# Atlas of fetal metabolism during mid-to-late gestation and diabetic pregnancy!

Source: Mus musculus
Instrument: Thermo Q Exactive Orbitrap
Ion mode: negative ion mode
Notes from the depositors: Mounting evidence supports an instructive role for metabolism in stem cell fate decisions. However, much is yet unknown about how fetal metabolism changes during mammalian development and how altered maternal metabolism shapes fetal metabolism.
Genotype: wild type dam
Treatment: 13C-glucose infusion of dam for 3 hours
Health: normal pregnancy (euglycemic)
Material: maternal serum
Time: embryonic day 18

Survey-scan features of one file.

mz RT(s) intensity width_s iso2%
493.7830 1066 5.0e4 61 -
485.7960 1066 4.1e4 111 -
116.9269 1066 3.7e4 42 -
556.7503 1066 3.5e4 64 -
718.6806 1066 2.7e4 36 -
471.8008 1066 2.2e4 46 -
668.7028 1066 2.2e4 54 -
437.7971 1066 2.1e4 35 -
375.8431 1066 1.9e4 136 -
593.7381 1066 1.6e4 25 -
582.7329 1066 1.5e4 32 -
782.6537 1070 5.5e4 68 -
888.6176 1070 5.1e4 107 -
399.8284 1070 3.1e4 64 -
494.7823 1070 2.9e4 39 -
677.6899 1070 1.8e4 46 -
143.0334 1070 1.6e4 36 -
94.9820 1070 1.5e4 25 -
411.8203 1070 1.4e4 32 -
660.7159 1073 8.3e4 111 -
649.7250 1073 1.9e4 43 -
721.6851 1073 1.6e4 40 -
400.8277 1073 1.5e4 33 -
434.8116 1077 6.3e4 125 -
379.8322 1077 6.1e4 61 -
171.0761 1077 2.3e4 64 -
502.7692 1077 1.9e4 43 -
890.6171 1077 1.8e4 54 -
784.6525 1077 1.7e4 54 -
116.9445 1081 4.4e4 36 -
638.7340 1081 4.2e4 57 -
446.8043 1084 1.7e4 29 -
585.7517 1084 1.6e4 39 -
661.7159 1084 1.5e4 47 -
94.9688 1088 2.3e4 128 -
566.7590 1088 1.7e4 119 -
577.7642 1088 1.4e4 50 -
545.7677 1088 1.3e4 29 -
691.7152 1088 1.3e4 25 -
463.8143 1091 2.5e4 15 -
